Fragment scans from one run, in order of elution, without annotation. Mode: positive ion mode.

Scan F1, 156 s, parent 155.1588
91.0535	15
92.0598	26
121.0973	69
155.1582	100

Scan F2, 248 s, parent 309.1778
85.0835	1
185.1354	28
186.1389	32
187.1410	34
277.1500	1
309.1773	100

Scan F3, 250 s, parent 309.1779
85.0842	1
153.1099	1
185.1355	26
186.1390	32
187.1411	33
277.1530	1
309.1774	100

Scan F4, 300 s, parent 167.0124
84.9589	84
107.0844	100
119.0247	38
121.0635	69
121.0999	61
125.0694	67
139.0743	77
149.0107	93
149.0584	94
149.0947	87

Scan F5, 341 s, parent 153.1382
107.0853	2
111.0433	1
111.0800	1
123.9213	1
125.0592	2
135.0802	2
153.1376	100

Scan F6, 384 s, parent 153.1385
63.0682	1
77.9514	1
83.0230	1
90.0564	1
90.9783	1
103.9555	1
107.0841	1
111.0426	1
111.0782	1
125.0585	2
135.0796	1
153.1376	100

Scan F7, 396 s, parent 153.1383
86.0254	1
107.0486	1
107.0850	1
109.1015	1
111.0437	1
111.0798	1
125.0595	2
125.0962	1
135.0796	2
153.1379	100

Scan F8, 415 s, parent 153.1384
59.0867	1
67.9158	1
69.9077	1
77.9743	1
87.8876	1
125.0588	2
135.0430	1
135.0801	2
153.1376	100

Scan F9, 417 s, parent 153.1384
51.9301	1
57.0883	1
69.0445	1
73.0594	1
107.0851	1
111.0802	1
121.8788	1
125.0591	2
127.1224	1
135.0436	2
135.0797	2
153.1377	100

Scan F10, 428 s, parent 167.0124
53.9039	37
61.0186	35
107.0484	64
107.0851	72
125.0591	77
125.0702	77
125.0954	47
135.8619	44
140.0029	43
149.0591	68
149.0948	100

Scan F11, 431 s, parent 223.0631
96.0674	5
117.0536	14
161.0726	4
163.0739	9
163.1112	8
177.0902	10
177.1267	10
191.2330	4
205.0842	9
207.0317	9
209.0107	5
223.0620	100

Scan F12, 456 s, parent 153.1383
57.9182	1
107.0852	1
111.0800	1
125.0590	2
125.0948	1
135.0793	1
146.9711	1
153.1375	100

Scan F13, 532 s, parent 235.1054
111.0529	22
151.0382	57
152.0414	3
235.1049	100

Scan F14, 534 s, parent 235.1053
111.0528	17
151.0381	47
152.0414	1
235.1048	100

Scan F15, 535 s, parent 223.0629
57.8894	18
62.9387	21
82.0309	20
102.0398	19
117.0533	23
144.0134	26
149.0950	33
163.0741	34
164.0697	21
177.1246	34
188.1143	18
195.1148	34
205.0826	22
205.1200	46
223.0634	100

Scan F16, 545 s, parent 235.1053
111.0528	17
151.0380	46
235.1047	100

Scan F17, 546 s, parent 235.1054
111.0528	15
151.0380	47
235.1047	100

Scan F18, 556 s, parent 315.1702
114.9606	2
115.9669	2
116.9731	3
153.1016	2
154.1077	52
155.1115	4
170.0847	90
171.0884	7
181.0857	2
186.1640	4
315.1695	100

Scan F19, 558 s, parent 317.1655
117.9628	1
118.9688	2
153.1014	2
154.1075	33
155.1112	3
156.1138	3
170.0846	13
171.0882	5
172.0802	54
183.0804	1
186.1636	3
285.1095	1
317.1666	100

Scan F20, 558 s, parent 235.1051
111.0527	16
151.0379	46
235.1046	100

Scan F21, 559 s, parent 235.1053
111.0527	16
151.0380	47
235.1047	100

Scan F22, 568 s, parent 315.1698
114.9605	2
115.9669	1
116.9729	2
153.1013	1
154.1074	35
170.0844	62
181.0857	2
186.1637	3
251.0563	2
283.1126	4
315.1687	100

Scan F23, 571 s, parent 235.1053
111.0527	16
151.0379	48
179.1056	1
217.1212	1
235.1047	100

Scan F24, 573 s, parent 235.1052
111.0528	16
151.0380	49
217.1209	1
235.1048	100

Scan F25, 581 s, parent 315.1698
114.9603	2
116.9726	2
154.1074	35
170.0845	59
181.0854	2
186.1636	3
216.1554	2
251.0559	3
283.1126	3
297.1491	1
315.1688	100

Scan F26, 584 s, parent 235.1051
111.0527	17
151.0379	48
179.1055	1
217.1204	1
235.1049	100

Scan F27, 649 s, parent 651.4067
62.0709	3
65.9753	3
68.0743	4
69.0175	3
94.0330	3
96.9927	3
135.0350	3
148.9005	4
169.0459	7
184.0720	8
211.0922	15
373.2381	3
381.1509	6
395.1641	35
421.7890	4
454.2546	4
463.3022	30
477.3135	12
483.3652	6
505.3469	54
651.4034	100

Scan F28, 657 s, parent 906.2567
91.0567	16
114.0718	5
149.0443	21
167.0544	33
221.0826	27
225.0421	34
227.0216	7
239.0934	59
281.0487	12
285.0080	28
299.0605	69
303.0174	6
341.0146	12
344.9717	11
355.0682	69
359.0261	100
389.8449	6
415.0322	10
418.9916	11
429.0823	6
671.9101	5
794.8388	6

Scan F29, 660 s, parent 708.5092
55.0281	3
55.0308	2
283.2622	2
439.2008	8
495.2630	97
551.3251	100
552.3260	3
607.3873	34
663.4509	4

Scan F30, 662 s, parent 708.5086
55.0281	3
55.0307	2
439.2008	9
495.2627	98
496.2661	2
551.3249	100
552.3257	3
607.3869	35
663.4498	5

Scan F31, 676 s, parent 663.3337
55.0294	1
152.1684	2
176.9345	1
181.1767	1
185.0276	2
249.2865	1
352.8535	2
382.9149	1
400.4506	1
407.2013	2
425.1236	1
439.2013	7
472.1609	1
475.3349	3
488.1095	1
489.3498	3
495.2622	34
505.3452	3
543.3804	3
551.3234	15
607.3960	1
663.3264	100

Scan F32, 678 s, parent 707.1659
57.0313	3
69.9025	3
197.0759	3
200.9067	3
211.0926	5
356.2832	5
416.8629	4
423.1951	10
506.0142	3
510.5747	3
519.3635	10
520.3637	6
533.3748	12
534.3757	6
595.3416	3
707.1667	100

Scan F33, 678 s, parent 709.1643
62.0787	3
75.9871	4
82.9150	3
103.1138	4
161.8889	4
514.5235	4
584.0490	4
592.8257	4
596.3333	4
603.1232	6
620.3853	4
621.7648	4
666.6277	4
709.1623	100

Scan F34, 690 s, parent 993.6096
92.9111	1
147.0639	2
183.1005	1
201.1102	4
313.2352	12
314.2375	2
322.2824	1
369.1468	2
383.6957	1
401.2162	5
481.2731	21
482.2792	5
535.3210	17
536.3248	4
567.2873	1
681.3779	12
682.3848	5
735.4246	6
736.4129	3
881.4619	3
882.4669	2
993.6049	100

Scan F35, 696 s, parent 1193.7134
65.9128	6
70.0628	6
76.8910	7
118.9090	6
120.1448	7
175.9035	6
187.0097	6
201.1115	9
246.8079	7
313.2349	19
377.3660	6
469.3828	6
481.2733	11
518.3057	6
535.3195	15
681.3658	20
881.4548	11
960.0652	6
1044.1570	7
1193.7070	100

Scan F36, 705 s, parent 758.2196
73.0463	3
91.0567	17
114.0727	5
149.0440	21
167.0545	37
221.0831	14
223.0626	3
225.0417	23
227.0203	3
239.0937	31
281.0494	18
285.0083	9
299.0602	100
303.0177	2
341.0158	9
342.9940	2
344.9745	16
355.0680	25
359.0266	66
415.0344	22
418.9924	3
429.0870	5

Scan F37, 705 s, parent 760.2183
91.0566	33
149.0439	30
167.0545	50
221.0833	16
225.0417	26
239.0936	36
240.0947	10
281.0488	17
299.0599	100
300.0606	38
301.0573	52
344.9733	14
346.9724	11
355.0678	16
356.0692	10
357.0651	18
359.0262	52
360.0262	28
361.0244	44
415.0336	12
416.0355	10
417.0326	18

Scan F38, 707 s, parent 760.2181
91.0566	27
149.0439	31
167.0545	60
221.0828	17
225.0415	31
239.0935	40
240.0937	11
241.0906	12
281.0493	15
285.0076	11
299.0599	100
300.0605	40
301.0573	52
344.9724	13
346.9720	13
355.0687	20
357.0656	16
359.0265	58
360.0271	30
361.0241	48
415.0355	13
417.0321	19

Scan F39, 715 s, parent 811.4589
61.9916	2
108.1452	2
170.1567	2
188.0633	2
198.9726	7
230.9909	3
253.9645	2
270.9853	18
273.1792	9
275.8127	2
301.2086	8
321.6885	2
329.0241	10
385.3201	2
484.9608	2
555.2178	92
556.2147	4
583.2486	91
584.2433	7
718.3224	2
811.4565	100

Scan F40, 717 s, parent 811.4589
198.9730	5
270.9840	18
273.1782	7
288.9948	4
301.2102	8
329.0265	9
555.2175	92
556.2189	7
583.2488	85
583.3279	2
584.2497	7
811.4562	100

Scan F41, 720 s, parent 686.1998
91.0566	33
149.0436	16
167.0546	29
225.0416	31
227.0390	14
239.0939	36
241.0902	14
285.0074	17
287.0064	13
299.0605	24
300.0590	14
301.0562	14
341.0153	14
343.0135	14
355.0670	34
356.0656	18
357.0663	36
359.0262	90
360.0282	47
361.0240	100
420.9885	14
431.0821	13

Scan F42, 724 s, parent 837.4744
93.0512	4
121.0411	4
160.9207	4
196.0275	6
254.7352	4
270.9849	20
288.9937	7
299.1941	9
301.2083	7
329.0250	10
349.1906	4
380.8975	5
454.3695	5
530.0132	4
531.7307	4
555.2176	26
581.2324	60
583.2483	100
609.2526	10
795.9817	4
809.6805	6
837.4689	95

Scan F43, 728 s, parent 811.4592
198.9739	5
270.9843	19
273.1796	6
301.2113	7
329.0251	10
555.2177	86
556.2167	5
583.2493	77
584.2493	5
811.4562	100

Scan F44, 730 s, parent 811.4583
104.9165	2
107.9008	2
130.0404	2
173.0902	2
197.8336	2
198.9732	8
219.9340	2
256.0621	2
270.9852	18
273.1791	8
288.9939	2
301.2096	5
321.3236	2
329.0255	10
348.8199	2
500.8182	2
555.2169	100
583.2478	88
615.0154	2
732.3034	2
778.6436	2
811.4560	97

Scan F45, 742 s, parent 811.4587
77.9583	3
86.1078	3
177.9899	3
189.0602	4
198.9729	15
204.0871	3
233.7962	3
241.1241	3
260.8407	3
270.9834	19
273.1787	6
301.2083	8
329.0254	13
329.2456	3
344.8239	3
373.6659	3
396.0107	3
507.0507	3
511.1874	3
555.2172	100
583.2490	82
811.4564	81

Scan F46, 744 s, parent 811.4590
75.9321	4
99.0332	3
152.0218	3
178.8395	5
198.9730	13
211.2291	4
270.9851	19
273.1770	7
288.9948	6
301.2053	6
329.0247	10
374.1582	3
378.8125	4
448.8292	3
458.9330	3
471.2635	3
555.2173	93
583.2485	84
673.1230	3
811.4552	100

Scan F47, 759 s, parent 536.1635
91.0565	6
114.0720	2
149.0439	17
167.0543	29
190.0699	3
221.0827	3
223.0619	8
225.0405	4
239.0941	10
281.0491	17
299.0598	100
322.0740	3
344.9736	17
355.0660	2
359.0259	13
415.0342	17

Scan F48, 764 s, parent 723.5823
63.9946	2
145.0336	2
153.1232	2
201.8334	2
215.1263	2
234.2650	3
263.1390	3
347.2895	6
348.2936	6
349.2960	3
350.2286	3
364.0946	3
397.2723	45
398.0447	3
398.2756	89
399.2716	100
451.2946	3
642.9045	2
700.4056	3
723.5809	9

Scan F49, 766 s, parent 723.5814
76.0489	2
89.0832	2
109.1330	2
136.9583	2
253.8245	3
347.2881	6
348.2912	5
349.2955	4
397.2720	43
398.2754	83
399.2723	100
419.4353	3
591.1301	3
723.5803	13

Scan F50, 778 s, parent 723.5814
131.9994	2
347.2916	8
348.2951	8
349.2973	3
397.2721	52
398.2755	95
399.2722	100
692.0302	3
723.5817	13

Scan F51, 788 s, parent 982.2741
149.0436	29
167.0544	57
221.0836	30
225.0417	47
226.0429	13
239.0943	46
240.0942	17
241.0910	12
281.0487	17
285.0085	21
299.0598	100
300.0593	35
301.0573	36
344.9736	12
355.0685	47
356.0678	16
357.0629	17
359.0259	69
360.0269	31
361.0244	39
415.0337	14
416.0323	11

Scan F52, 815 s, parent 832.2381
73.0465	7
91.0567	9
149.0436	19
167.0543	35
221.0833	23
225.0419	25
239.0932	57
240.0332	5
268.9778	6
281.0492	14
285.0070	30
299.0596	94
303.0209	7
341.0169	11
344.9720	15
355.0681	100
359.0250	41
373.0800	5
415.0331	10
417.7164	3
418.9941	9
632.3712	5

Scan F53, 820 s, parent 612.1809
91.0566	32
114.0724	10
149.0439	12
167.0544	22
221.0829	17
223.0797	7
239.0935	43
240.0942	14
241.0906	21
285.0080	28
286.0078	13
287.0053	24
299.0601	30
300.0602	14
301.0572	27
303.0183	7
355.0677	63
356.0684	38
357.0658	100
375.0764	8
417.0319	8
420.9908	16

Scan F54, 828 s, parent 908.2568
91.0566	23
149.0442	30
167.0548	57
221.0826	41
225.0415	55
226.0420	21
227.0386	13
239.0935	82
240.0938	24
241.0916	15
285.0080	40
286.0094	17
299.0597	79
300.0620	35
301.0583	33
341.0154	12
355.0683	74
356.0691	36
357.0642	34
359.0257	100
360.0259	59
361.0247	64

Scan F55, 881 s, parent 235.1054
70.0268	1
111.0529	16
128.9600	1
147.0796	2
151.0380	50
161.0941	2
163.0263	2
163.1110	1
175.0730	2
175.1098	3
179.1044	2
189.0890	3
189.1249	4
193.0842	1
193.1198	2
207.0521	6
207.0986	2
217.0848	5
217.1214	5
224.8967	1
229.2595	1
235.1038	100

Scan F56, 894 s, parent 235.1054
57.0366	1
73.9990	1
111.0529	16
115.0352	1
119.0845	1
133.0996	3
151.0381	50
151.0738	2
161.0953	2
163.0269	2
175.0730	3
175.1096	3
175.1470	2
179.1048	3
189.0419	1
189.0887	3
189.1269	5
203.0692	1
207.0525	9
217.0832	3
217.1206	4
235.1039	100

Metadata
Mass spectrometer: LTQ Orbitrap Elite
Study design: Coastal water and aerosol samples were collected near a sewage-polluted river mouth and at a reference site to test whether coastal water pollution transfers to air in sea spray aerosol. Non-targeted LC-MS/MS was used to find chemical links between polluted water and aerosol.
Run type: blank
Title: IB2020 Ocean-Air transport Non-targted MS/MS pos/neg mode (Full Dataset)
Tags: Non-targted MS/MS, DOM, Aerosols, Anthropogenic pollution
